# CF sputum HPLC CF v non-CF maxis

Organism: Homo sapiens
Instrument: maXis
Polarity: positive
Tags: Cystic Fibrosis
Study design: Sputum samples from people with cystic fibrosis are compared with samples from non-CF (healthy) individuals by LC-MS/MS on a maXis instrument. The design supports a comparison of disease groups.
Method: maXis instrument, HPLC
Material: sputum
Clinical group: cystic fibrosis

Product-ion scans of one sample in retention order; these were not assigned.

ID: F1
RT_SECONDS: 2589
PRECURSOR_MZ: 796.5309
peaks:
'97.0622','4'|'146.9818','33'|'153.0427','4'|'184.0734','100'|'185.0776','3'|'186.0781','6'
'197.0825','6'|'219.1345','4'|'226.9486','8'|'236.2308','4'|'362.9299','5'|'363.9328','4'
'430.9305','6'|'441.2423','4'|'523.4681','4'|'524.4973','5'|'545.4555','16'|'598.4874','4'
'669.4498','19'|'670.4583','7'|'671.4672','3'|'673.4755','3'|'728.5205','82'|'728.7050','5'
'729.5248','37'|'730.5309','12'|'734.5396','6'|'735.5146','5'|'736.4824','3'|'754.5128','4'
'754.5545','5'|'755.5560','4'|'756.5350','5'|'777.6088','4'|'789.7808','3'|'794.5768','6'
END

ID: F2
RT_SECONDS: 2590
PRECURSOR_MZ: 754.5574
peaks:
'133.1055','2'|'146.9821','100'|'147.9860','4'|'164.9923','4'|'184.0743','15'|'293.2931','3'
'361.2760','5'|'362.2777','3'|'365.2598','2'|'387.2910','3'|'388.2947','4'|'389.2986','5'
'390.2722','3'|'393.2980','2'|'439.2252','4'|'476.3241','2'|'478.3292','3'|'478.3979','2'
'479.3317','2'|'498.2864','2'|'500.3052','2'|'523.4800','2'|'545.4539','3'|'549.4867','18'
'550.4914','7'|'550.5635','3'|'551.4979','4'|'571.4701','59'|'572.4727','19'|'573.4832','9'
'599.4852','2'|'695.4624','55'|'696.4676','33'|'697.4695','5'|'698.4841','3'|'728.5142','5'
END

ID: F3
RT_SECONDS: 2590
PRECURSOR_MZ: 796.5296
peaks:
'98.9833','4'|'109.0995','5'|'120.9646','7'|'145.9957','5'|'146.9830','13'|'164.0059','6'
'184.0736','100'|'185.0756','6'|'186.0782','5'|'192.7681','4'|'193.0801','4'|'226.9537','4'
'362.9349','7'|'430.9139','10'|'489.2385','4'|'523.4550','8'|'545.4586','10'|'546.4525','6'
'547.8333','4'|'611.5144','5'|'612.5148','5'|'666.4774','5'|'667.4529','4'|'669.4442','24'
'670.4534','7'|'728.5159','91'|'729.5265','51'|'730.5296','18'|'731.5209','7'|'733.5102','7'
'754.5418','7'|'793.5891','6'|'793.6299','7'|'794.5168','7'|'794.5694','7'|'794.6102','7'
END

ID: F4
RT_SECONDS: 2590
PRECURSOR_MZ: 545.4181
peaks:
'134.9976','59'|'146.9809','100'|'158.9618','72'|'226.9498','63'|'241.9610','78'|'257.2081','87'
'266.1387','59'|'270.2443','69'|'313.2888','66'|'314.2115','66'|'326.0564','59'|'441.3143','78'
'542.3468','84'|'543.3669','41'|'543.4493','66'
END

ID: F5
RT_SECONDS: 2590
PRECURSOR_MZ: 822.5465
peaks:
'73.0414','8'|'143.0726','8'|'146.9830','25'|'158.9649','12'|'159.9616','7'|'173.1837','8'
'184.0746','95'|'184.1118','7'|'185.0729','9'|'188.0387','9'|'226.9489','19'|'362.9209','8'
'453.2469','7'|'453.3396','9'|'500.9166','8'|'505.3359','7'|'526.3040','7'|'571.4652','16'
'572.4720','8'|'637.5231','5'|'637.5730','13'|'695.4655','27'|'696.4611','15'|'697.4720','10'
'728.5095','5'|'730.5280','5'|'754.5400','100'|'755.5391','58'|'756.5472','23'|'757.5432','13'
'759.5385','7'|'770.8273','7'|'782.5591','6'|'785.5574','8'|'811.5712','6'|'820.6008','7'
END

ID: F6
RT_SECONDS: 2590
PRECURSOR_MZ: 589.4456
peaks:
'158.9637','67'|'175.1462','79'|'226.9560','79'|'284.2627','100'|'285.0173','92'|'339.2327','92'
'346.2146','96'|'377.2392','88'|'429.3185','92'|'449.2854','88'|'468.3713','79'|'519.4122','100'
'521.2496','58'|'533.3881','83'|'562.2781','88'|'587.4074','71'
END

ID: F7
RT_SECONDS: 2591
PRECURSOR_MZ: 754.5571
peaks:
'121.0988','3'|'146.9820','100'|'164.9972','3'|'184.0727','22'|'203.1789','3'|'361.2716','5'
'362.2719','3'|'362.9312','2'|'363.2881','4'|'364.2583','3'|'387.2896','4'|'388.2860','3'
'390.2732','3'|'392.2874','3'|'393.2947','4'|'439.2218','5'|'478.3320','5'|'479.3331','3'
'499.2977','2'|'500.3077','3'|'549.4880','18'|'550.4976','5'|'551.4975','6'|'552.5005','3'
'571.4702','51'|'572.4738','24'|'573.4817','7'|'610.5494','2'|'612.5480','2'|'617.5240','4'
'695.4622','61'|'696.4680','26'|'697.4723','14'|'698.4658','6'|'698.5053','4'|'729.5201','4'
END

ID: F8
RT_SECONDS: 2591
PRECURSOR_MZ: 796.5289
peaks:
'86.1007','6'|'87.9069','5'|'96.0562','6'|'146.9811','38'|'162.9537','5'|'167.9810','6'
'176.8713','5'|'184.0735','87'|'226.9517','13'|'258.8977','6'|'265.9864','7'|'270.9770','5'
'362.9338','6'|'379.2158','5'|'387.1978','6'|'430.9134','12'|'523.4675','7'|'545.4531','5'
'546.4583','6'|'611.4937','5'|'621.5162','5'|'669.4439','29'|'670.4630','19'|'671.4438','7'
'695.4601','7'|'727.4897','5'|'728.5219','100'|'729.0966','6'|'729.5272','56'|'730.5239','9'
'731.5129','5'|'735.5253','9'|'754.5048','6'|'757.5496','5'|'794.5046','6'|'796.5296','9'
END

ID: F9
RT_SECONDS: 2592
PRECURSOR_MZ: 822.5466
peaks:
'146.9811','16'|'148.8806','6'|'158.9655','5'|'184.0730','40'|'226.9502','11'|'278.1850','6'
'362.9478','5'|'373.3077','7'|'375.7586','6'|'386.2595','7'|'438.1835','6'|'445.9710','6'
'446.8742','9'|'453.3360','7'|'453.7890','7'|'457.3025','6'|'460.1938','6'|'517.9138','6'
'526.4730','6'|'549.4760','6'|'571.4749','11'|'572.4758','8'|'650.6059','7'|'695.4657','20'
'696.4656','12'|'728.5236','10'|'730.5193','7'|'754.5367','100'|'755.5424','56'|'756.5572','8'
'757.5429','8'|'758.5474','9'|'760.5367','6'|'819.6414','7'|'820.6147','6'|'822.5349','8'
END

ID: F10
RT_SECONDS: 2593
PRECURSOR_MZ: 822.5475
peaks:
'56.0413','7'|'115.0766','7'|'135.0437','6'|'146.9825','16'|'158.9676','5'|'184.0730','77'
'226.9485','18'|'336.9332','6'|'362.8755','6'|'363.9291','6'|'407.3459','6'|'431.9091','6'
'454.3351','7'|'485.3543','6'|'571.4698','15'|'573.4919','7'|'655.4929','6'|'669.4595','8'
'685.5351','7'|'695.4652','19'|'696.4557','6'|'728.4874','5'|'728.5304','8'|'753.1121','6'
'754.5364','100'|'754.6424','6'|'755.5396','46'|'756.5419','8'|'757.5255','11'|'762.5565','5'
'763.5635','9'|'782.5510','10'|'819.5056','6'|'819.6115','8'|'820.5197','5'|'820.5967','6'
END

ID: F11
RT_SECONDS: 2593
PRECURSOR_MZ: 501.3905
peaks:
'137.0077','13'|'151.9306','14'|'158.9647','100'|'159.9701','15'|'160.9714','13'|'226.9533','90'
'227.9565','17'|'228.9481','11'|'271.1515','9'|'272.2481','15'|'291.8613','12'|'302.2398','12'
'339.2898','18'|'361.2791','18'|'419.6639','14'|'430.2168','11'|'436.2293','12'|'441.3414','13'
'445.4040','11'|'499.2790','10'|'499.3506','18'
END

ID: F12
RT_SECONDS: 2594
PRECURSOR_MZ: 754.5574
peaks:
'121.1026','3'|'125.0037','2'|'146.9818','100'|'147.9856','5'|'184.0730','15'|'226.9557','3'
'330.2736','2'|'361.2724','5'|'362.2863','2'|'385.2362','2'|'388.2911','2'|'390.2808','3'
'390.3196','3'|'393.2946','3'|'439.2193','4'|'441.2373','5'|'476.3133','2'|'498.2935','5'
'500.3154','2'|'545.4534','2'|'549.4866','23'|'550.4906','8'|'551.4913','2'|'571.4700','48'
'572.4736','23'|'573.4852','7'|'574.4849','2'|'600.5110','2'|'611.5378','2'|'617.5026','2'
'669.4475','3'|'695.4614','56'|'696.4654','31'|'697.4727','12'|'711.6288','2'|'728.5196','3'
END

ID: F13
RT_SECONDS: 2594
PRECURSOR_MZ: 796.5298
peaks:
'97.0642','5'|'125.0004','5'|'146.9814','16'|'162.9626','5'|'173.1391','5'|'177.1144','5'
'184.0731','95'|'185.0797','7'|'226.9528','18'|'270.9780','4'|'294.9377','4'|'362.9268','9'
'430.9149','11'|'431.9215','4'|'453.3398','5'|'500.3014','5'|'523.4678','4'|'543.4305','4'
'545.4515','19'|'546.4506','5'|'571.4626','7'|'572.4608','4'|'592.5878','5'|'653.5415','4'
'659.4027','4'|'669.4449','35'|'670.4532','6'|'671.4433','5'|'728.5175','100'|'729.5190','49'
'730.5278','11'|'736.5179','6'|'754.5582','7'|'755.5342','11'|'794.5054','8'|'794.5988','5'
END

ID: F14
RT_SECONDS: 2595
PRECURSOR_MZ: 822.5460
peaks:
'146.9809','39'|'158.9612','17'|'184.0734','100'|'185.0769','19'|'186.0862','8'|'226.9442','14'
'242.9222','7'|'295.9513','8'|'337.0974','8'|'375.3345','10'|'453.3181','6'|'468.2937','8'
'571.4676','10'|'602.5068','8'|'669.4984','8'|'672.2637','8'|'683.4493','8'|'695.4592','17'
'696.4581','15'|'697.4713','16'|'714.5424','8'|'728.4994','8'|'737.6537','8'|'754.5371','99'
'755.5369','71'|'755.6754','8'|'756.5408','28'|'757.5677','10'|'763.5745','8'|'782.5502','6'
'783.5523','8'|'798.5266','8'|'818.4928','9'|'818.6122','8'|'819.6052','12'|'820.5412','9'
END

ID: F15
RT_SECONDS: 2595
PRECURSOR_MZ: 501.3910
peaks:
'98.9081','12'|'110.0943','19'|'129.0697','12'|'149.1887','14'|'158.9650','100'|'167.1437','12'
'177.1144','12'|'221.1935','17'|'226.9101','13'|'226.9497','56'|'337.2654','12'|'436.2418','12'
'447.2395','12'|'474.2020','12'|'492.1449','12'|'499.3644','11'
END

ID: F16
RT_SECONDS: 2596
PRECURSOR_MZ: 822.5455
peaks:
'146.9807','10'|'183.8394','6'|'184.0730','65'|'185.0735','4'|'226.9514','8'|'308.2035','6'
'310.9179','5'|'346.1035','5'|'349.2619','5'|'362.9305','8'|'378.9013','3'|'393.3204','5'
'430.9087','5'|'443.2207','5'|'453.3308','4'|'456.3163','5'|'459.3091','6'|'500.3203','5'
'546.4472','5'|'571.4803','9'|'695.4633','11'|'696.4676','5'|'697.4706','6'|'728.5240','3'
'745.5312','5'|'754.5371','100'|'755.5403','25'|'756.5426','6'|'757.5585','6'|'758.5068','6'
'765.5591','5'|'818.6274','11'|'819.6062','9'|'820.5012','4'|'820.6026','12'
END

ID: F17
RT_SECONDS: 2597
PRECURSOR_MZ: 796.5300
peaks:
'120.9639','3'|'146.9844','10'|'147.9867','5'|'162.9604','3'|'164.0065','8'|'179.1789','3'
'184.0728','100'|'185.0769','8'|'185.9912','3'|'226.9483','9'|'239.2380','3'|'242.9237','6'
'312.9193','3'|'362.2850','3'|'362.9305','5'|'369.2947','5'|'413.2294','3'|'430.9098','11'
'464.8239','3'|'479.3593','3'|'500.3871','3'|'523.4641','7'|'525.4968','3'|'545.4559','7'
'669.4477','21'|'670.4453','11'|'728.5208','67'|'728.6077','6'|'729.5215','41'|'730.5298','14'
'731.5239','3'|'735.5481','4'|'736.4896','3'|'755.5302','7'|'794.5134','4'|'794.5738','6'
END

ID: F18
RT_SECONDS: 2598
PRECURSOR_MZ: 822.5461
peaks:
'108.0884','7'|'146.9837','14'|'147.9867','7'|'184.0470','7'|'184.0744','64'|'185.0788','7'
'226.9545','12'|'363.9395','7'|'430.9125','6'|'435.2002','8'|'436.4370','7'|'453.3478','6'
'455.2882','7'|'457.3038','6'|'498.3026','7'|'571.4667','9'|'612.5672','7'|'695.4545','20'
'696.4603','11'|'697.4708','8'|'715.5298','10'|'728.4962','12'|'729.5071','6'|'731.4842','8'
'754.5390','100'|'755.5457','38'|'756.5485','24'|'757.5630','5'|'818.6038','8'|'819.6284','10'
'820.4984','7'|'820.5566','10'|'820.5981','11'|'822.5518','7'
END

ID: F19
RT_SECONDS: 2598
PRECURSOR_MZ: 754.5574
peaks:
'95.0846','3'|'124.9984','3'|'146.9818','100'|'147.9858','6'|'164.9926','7'|'184.0730','17'
'211.1448','2'|'226.9534','4'|'361.2706','4'|'362.2791','4'|'363.2817','4'|'385.2346','2'
'387.2890','6'|'389.3026','3'|'393.2969','4'|'439.2195','3'|'441.2407','4'|'466.3641','2'
'467.2790','2'|'478.3283','3'|'500.3067','4'|'549.4847','17'|'550.4886','7'|'551.4980','3'
'552.4961','2'|'571.4702','58'|'571.6891','3'|'572.4715','25'|'573.4796','7'|'574.4847','3'
'669.4611','2'|'695.4628','69'|'696.4644','31'|'697.4704','10'|'698.4844','3'|'728.5193','3'
END

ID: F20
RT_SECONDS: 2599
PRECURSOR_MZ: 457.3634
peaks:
'187.0387','55'|'188.0422','36'|'386.2397','38'|'392.3354','43'|'403.9504','36'|'455.1845','100'
'455.2765','43'|'455.3264','25'
END

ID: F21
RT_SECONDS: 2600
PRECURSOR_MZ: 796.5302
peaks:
'93.0826','4'|'95.0882','5'|'125.0030','5'|'146.9819','17'|'148.0277','5'|'158.9666','5'
'164.0073','7'|'184.0732','100'|'185.0752','5'|'186.0726','8'|'226.9507','15'|'294.9350','7'
'388.1642','5'|'473.2802','4'|'523.4713','5'|'544.4783','5'|'545.4563','5'|'547.1816','4'
'571.4749','7'|'611.5128','9'|'652.5437','5'|'669.4408','31'|'670.4351','8'|'671.4427','6'
'709.5511','4'|'723.7400','5'|'726.2506','5'|'728.5201','97'|'729.0125','5'|'729.5192','61'
'730.5294','28'|'735.5196','6'|'754.5412','9'|'755.5233','8'|'794.5027','14'|'794.5700','10'
END

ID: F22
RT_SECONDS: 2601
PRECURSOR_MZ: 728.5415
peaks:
'109.1015','1'|'146.9820','71'|'147.9857','3'|'148.9853','1'|'158.9616','1'|'164.9911','2'
'184.0737','100'|'185.0774','2'|'211.2040','1'|'226.9500','2'|'239.2341','1'|'280.2743','1'
'361.2754','5'|'362.2793','1'|'362.9214','1'|'364.2618','2'|'413.2097','2'|'441.2370','2'
'450.2995','2'|'478.3274','1'|'500.3071','2'|'523.4722','21'|'524.4779','5'|'525.4805','2'
'545.4547','31'|'546.4570','15'|'547.4563','2'|'548.4653','1'|'669.4471','40'|'670.4493','18'
'671.4508','4'|'672.4604','1'
END

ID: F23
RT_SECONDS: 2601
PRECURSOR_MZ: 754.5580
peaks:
'146.9819','100'|'147.9815','3'|'184.0730','12'|'226.9512','5'|'361.2753','6'|'362.2762','4'
'364.2646','2'|'365.1361','2'|'385.2390','2'|'387.2912','3'|'389.3065','3'|'390.3120','2'
'393.2985','8'|'394.3261','2'|'439.2221','6'|'441.2393','4'|'467.8204','2'|'476.3047','2'
'498.2917','3'|'500.3175','2'|'549.4867','20'|'550.4943','4'|'551.4988','4'|'552.5063','2'
'571.4688','50'|'572.4739','23'|'573.4802','5'|'574.4708','2'|'617.5073','2'|'669.4379','4'
'695.4631','64'|'695.5833','2'|'696.4625','25'|'697.4680','11'|'724.5372','2'|'728.5226','3'
END

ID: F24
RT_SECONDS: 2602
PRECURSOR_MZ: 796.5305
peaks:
'129.0562','4'|'146.9828','23'|'158.9674','5'|'164.0106','18'|'167.9878','12'|'184.0307','4'
'184.0726','77'|'185.0759','7'|'199.9946','4'|'226.9522','16'|'232.8966','5'|'237.1208','4'
'286.9874','4'|'362.9288','7'|'379.0024','4'|'430.9178','9'|'441.2973','4'|'472.2816','4'
'473.2877','4'|'545.4498','9'|'546.4626','6'|'572.4606','4'|'594.3070','4'|'612.5148','5'
'669.4500','17'|'670.4456','9'|'671.4649','12'|'728.5203','100'|'729.5249','47'|'730.5323','11'
'735.5203','8'|'755.5014','5'|'765.3333','6'|'792.5787','5'|'794.5364','12'|'794.6024','5'
END

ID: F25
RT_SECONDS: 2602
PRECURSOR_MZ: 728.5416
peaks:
'146.9823','72'|'147.9840','3'|'164.9912','2'|'184.0739','100'|'185.0775','1'|'226.9485','2'
'239.2343','1'|'361.2762','2'|'362.2769','2'|'362.9255','1'|'364.2589','1'|'366.2626','1'
'387.1891','1'|'413.2061','2'|'441.2348','3'|'472.2823','2'|'523.4716','14'|'524.4752','6'
'545.4541','30'|'546.4563','13'|'547.4604','3'|'571.4686','1'|'669.4467','38'|'670.4491','12'
'671.4524','4'
END

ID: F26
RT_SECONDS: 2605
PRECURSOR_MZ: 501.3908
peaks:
'158.9648','100'|'160.9701','8'|'164.0075','12'|'193.0829','12'|'226.9501','56'|'227.9521','22'
'332.2204','14'|'337.2670','11'|'339.2918','8'|'368.2696','12'|'390.0194','12'|'459.2434','13'
'498.3658','15'|'499.3742','8'
END

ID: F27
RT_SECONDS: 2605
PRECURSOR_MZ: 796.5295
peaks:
'59.9561','6'|'126.0319','5'|'146.9808','7'|'147.9940','5'|'164.0085','9'|'164.9953','5'
'184.0745','100'|'185.0785','13'|'192.8398','6'|'210.0687','6'|'225.9827','7'|'226.9502','12'
'317.1964','6'|'362.9241','14'|'369.2976','8'|'430.9124','7'|'434.3629','5'|'446.8824','5'
'498.9018','11'|'523.4706','9'|'545.4510','15'|'568.8880','5'|'669.4473','29'|'670.4457','14'
'725.5581','6'|'728.5207','88'|'729.5207','59'|'730.5326','20'|'731.5422','8'|'733.5009','7'
'734.5237','6'|'754.5394','11'|'755.5156','8'|'778.6630','6'|'794.5117','9'|'794.6111','9'
END

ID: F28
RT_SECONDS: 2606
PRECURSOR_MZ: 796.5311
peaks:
'86.0989','4'|'109.1036','5'|'146.9813','25'|'162.9577','6'|'164.0078','7'|'184.0733','100'
'184.1096','4'|'185.0779','10'|'186.0771','4'|'226.9527','14'|'263.2342','4'|'301.2696','6'
'362.9261','6'|'409.1618','4'|'430.9091','9'|'446.8824','4'|'523.4758','5'|'545.4431','5'
'546.4616','7'|'571.4626','6'|'586.8237','4'|'610.4879','4'|'611.5038','4'|'669.4451','21'
'670.4472','10'|'725.5468','4'|'728.5174','81'|'729.5273','32'|'730.5329','9'|'731.5374','5'
'739.5399','4'|'754.5502','5'|'755.4968','4'|'793.5349','4'|'794.5011','10'|'796.5272','4'
END

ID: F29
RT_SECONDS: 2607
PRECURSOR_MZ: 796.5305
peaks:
'110.1026','6'|'117.0901','5'|'121.0032','6'|'124.9989','5'|'146.9809','22'|'164.0067','10'
'183.9229','5'|'184.0728','79'|'185.0763','7'|'185.9972','5'|'226.9520','16'|'329.2590','7'
'337.1594','5'|'362.9329','8'|'369.2046','5'|'420.8946','5'|'430.9232','9'|'545.4577','8'
'546.4610','8'|'669.4483','24'|'670.4459','13'|'670.4965','7'|'671.4317','5'|'695.4863','8'
'728.3817','5'|'728.5198','100'|'728.7320','5'|'729.5245','42'|'730.5213','14'|'735.4974','8'
'736.5092','5'|'754.5430','6'|'755.4758','5'|'792.6010','7'|'793.5670','5'|'794.5883','5'
END

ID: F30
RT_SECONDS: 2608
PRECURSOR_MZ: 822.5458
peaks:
'146.9824','11'|'183.9229','5'|'184.0740','61'|'185.0787','8'|'226.9506','17'|'362.9132','6'
'369.2964','5'|'371.1286','5'|'430.9111','10'|'437.1848','8'|'446.9045','4'|'453.3404','7'
'549.4959','4'|'550.4865','5'|'637.5686','6'|'695.4662','20'|'696.4677','12'|'728.5295','6'
'754.5379','100'|'755.5409','46'|'756.5492','12'|'757.5376','8'|'763.5537','4'|'763.6127','5'
'764.5654','4'|'816.5809','4'|'818.5892','3'|'819.5593','7'|'819.7216','5'|'820.5300','7'
'820.6021','6'|'822.5402','4'
END

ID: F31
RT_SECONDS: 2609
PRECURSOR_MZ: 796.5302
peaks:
'109.1014','4'|'125.0006','5'|'146.9818','23'|'164.0082','14'|'184.0729','100'|'184.1089','5'
'226.9512','7'|'247.1279','5'|'294.9348','8'|'319.2780','5'|'332.3144','4'|'377.2433','4'
'430.9106','10'|'434.3212','5'|'469.3481','4'|'474.2754','5'|'500.3007','4'|'523.4766','10'
'542.4899','4'|'545.4590','6'|'571.4691','6'|'669.4449','21'|'670.4516','14'|'728.5201','88'
'729.5201','37'|'730.5344','14'|'731.5290','8'|'735.4745','4'|'736.4894','5'|'740.5382','4'
'754.5370','6'|'756.5381','8'|'793.5751','6'|'794.5129','5'|'794.5749','6'|'796.5347','4'
END

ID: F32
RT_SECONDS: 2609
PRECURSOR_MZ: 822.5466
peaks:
'146.9845','40'|'158.9616','6'|'164.0073','16'|'184.0738','74'|'185.0678','10'|'226.9515','27'
'227.9504','8'|'239.2317','7'|'273.1837','9'|'385.2368','11'|'393.2852','6'|'420.8905','7'
'430.9182','6'|'453.3269','7'|'555.2753','7'|'572.4448','7'|'574.4920','7'|'637.5403','6'
'639.4564','7'|'656.4651','8'|'695.4575','25'|'697.4520','6'|'699.4669','7'|'728.5181','9'
'729.5264','11'|'754.0505','7'|'754.5370','100'|'754.6469','9'|'755.5394','80'|'755.7687','6'
'756.5432','51'|'757.5485','9'|'760.5240','8'|'818.6104','10'|'820.5995','14'|'822.5409','6'
END

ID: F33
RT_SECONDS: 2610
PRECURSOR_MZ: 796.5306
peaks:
'56.0472','4'|'123.1162','5'|'146.9822','19'|'158.9623','7'|'164.9866','5'|'184.0730','100'
'185.0771','22'|'185.9887','5'|'211.2026','5'|'226.9483','11'|'273.1806','5'|'294.9485','4'
'362.9257','10'|'369.2985','5'|'430.9077','6'|'461.1835','4'|'522.2706','4'|'524.4882','5'
'545.4536','7'|'546.4473','4'|'546.7123','4'|'562.5374','4'|'611.5068','5'|'634.8950','4'
'669.4450','24'|'670.4456','7'|'671.4481','6'|'728.5211','89'|'729.5256','44'|'730.5255','15'
'736.5109','7'|'754.5280','9'|'755.5040','7'|'782.5511','4'|'794.5060','5'|'794.5908','7'
END

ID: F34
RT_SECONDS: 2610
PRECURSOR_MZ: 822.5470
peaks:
'127.1526','8'|'140.1532','8'|'146.9801','18'|'158.9614','7'|'184.0736','99'|'226.9559','23'
'287.1593','9'|'296.1634','7'|'338.1752','7'|'362.9305','6'|'370.3326','7'|'393.3061','9'
'417.9064','8'|'423.2516','8'|'430.9074','6'|'452.1639','9'|'456.3121','10'|'461.8754','7'
'462.3797','7'|'514.9722','8'|'566.8766','7'|'571.4723','21'|'572.4721','11'|'573.5016','7'
'695.4577','36'|'696.4722','10'|'728.5125','12'|'754.5372','100'|'755.5403','55'|'755.6843','8'
'756.5292','22'|'757.5335','7'|'782.5762','6'|'819.5741','8'|'820.5383','6'|'820.5942','10'
END

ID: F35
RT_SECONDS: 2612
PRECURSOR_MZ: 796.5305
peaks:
'91.8743','4'|'146.9834','19'|'158.9638','4'|'176.1526','4'|'184.0727','97'|'185.0766','6'
'226.9499','17'|'345.2458','5'|'385.2477','4'|'430.9239','9'|'434.3336','4'|'437.2429','4'
'465.2396','5'|'494.8211','4'|'506.9501','4'|'545.4548','14'|'546.4580','6'|'563.2870','4'
'571.4970','8'|'653.9461','4'|'656.1595','4'|'669.4437','19'|'670.4496','9'|'712.3925','4'
'722.5103','4'|'728.4006','4'|'728.5217','100'|'728.7119','6'|'729.5249','26'|'730.5240','12'
'733.5093','5'|'734.4997','5'|'754.5377','16'|'792.5861','5'|'794.5219','6'|'794.5886','4'
END

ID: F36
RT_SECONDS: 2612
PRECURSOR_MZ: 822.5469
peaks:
'104.1055','5'|'111.1188','7'|'146.9812','20'|'158.9684','9'|'164.9890','5'|'184.0736','62'
'185.0732','12'|'186.0753','7'|'226.9553','12'|'251.1288','5'|'318.1245','6'|'344.2085','5'
'346.2439','6'|'363.9365','6'|'369.2985','5'|'385.2310','7'|'453.3295','6'|'457.3130','8'
'463.3760','5'|'498.2988','5'|'571.4785','7'|'685.6858','6'|'695.4568','18'|'696.4654','5'
'697.4645','5'|'715.5563','6'|'721.4633','5'|'728.5264','14'|'729.5262','6'|'754.5353','100'
'755.5355','46'|'756.5474','20'|'757.5391','12'|'783.5186','6'|'818.5901','7'|'819.6028','9'
END

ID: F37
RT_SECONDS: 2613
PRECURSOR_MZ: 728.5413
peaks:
'121.1006','1'|'125.0013','2'|'146.9817','79'|'147.9864','4'|'164.9933','2'|'184.0738','100'
'185.0771','4'|'186.0808','2'|'203.1788','1'|'226.9530','2'|'361.2735','3'|'362.2775','2'
'364.2602','1'|'365.1349','2'|'369.3003','1'|'413.2078','3'|'442.2350','2'|'450.2917','2'
'523.4705','15'|'524.4745','6'|'525.4769','2'|'545.4549','32'|'546.4562','13'|'547.4579','2'
'583.5133','1'|'669.4464','34'|'670.4498','15'|'671.4468','2'|'672.4576','2'|'695.4781','1'
'707.5219','1'
END

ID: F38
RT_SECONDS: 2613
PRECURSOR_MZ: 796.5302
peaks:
'124.9361','9'|'146.9817','27'|'158.9072','6'|'164.0074','14'|'164.9891','7'|'183.9984','7'
'184.0735','97'|'184.8462','7'|'185.0757','12'|'226.9529','13'|'256.9626','7'|'294.9397','8'
'362.9235','10'|'385.2336','10'|'430.9177','9'|'436.3414','11'|'441.2389','6'|'455.2679','7'
'473.2284','6'|'545.4555','7'|'571.4630','9'|'613.1331','6'|'669.4454','27'|'670.4400','7'
'670.5379','6'|'671.4542','8'|'728.5193','100'|'729.5256','82'|'730.5099','18'|'730.5309','14'
'731.4777','6'|'731.5200','6'|'754.5432','9'|'755.5059','9'|'755.5483','13'|'794.4923','10'
END

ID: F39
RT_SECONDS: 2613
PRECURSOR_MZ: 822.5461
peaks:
'146.9809','18'|'158.9633','7'|'184.0728','53'|'226.9506','11'|'242.9255','5'|'265.9570','5'
'294.9396','5'|'385.2379','5'|'439.7034','6'|'448.9060','5'|'453.1366','6'|'453.3440','6'
'457.2961','8'|'457.3273','5'|'478.3412','5'|'498.9128','4'|'549.4741','8'|'550.4863','10'
'571.4786','6'|'573.8586','5'|'693.8419','5'|'695.4617','12'|'696.4727','10'|'730.5507','5'
'752.1903','5'|'753.3140','6'|'754.5314','100'|'755.5363','44'|'755.7988','5'|'756.5413','14'
'759.5091','5'|'759.5584','5'|'762.5256','5'|'783.5710','5'|'794.5651','5'|'820.5209','7'
END

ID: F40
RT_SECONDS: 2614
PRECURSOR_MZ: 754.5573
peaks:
'146.9817','100'|'147.9859','3'|'148.9873','2'|'164.0082','3'|'164.9912','2'|'184.0734','14'
'185.0750','3'|'206.0538','4'|'226.9526','3'|'331.2787','2'|'361.2695','7'|'362.2770','2'
'363.2892','4'|'364.2610','3'|'385.2324','7'|'386.2328','3'|'387.2840','3'|'388.2943','3'
'391.2941','2'|'393.2956','10'|'394.3002','2'|'413.2046','3'|'476.3032','3'|'498.3020','4'
'500.3135','2'|'545.4420','2'|'549.4882','20'|'550.4907','9'|'571.4692','74'|'572.4715','28'
'573.4785','6'|'695.4613','59'|'696.4648','26'|'697.4675','7'|'698.4672','5'|'728.5175','2'
END
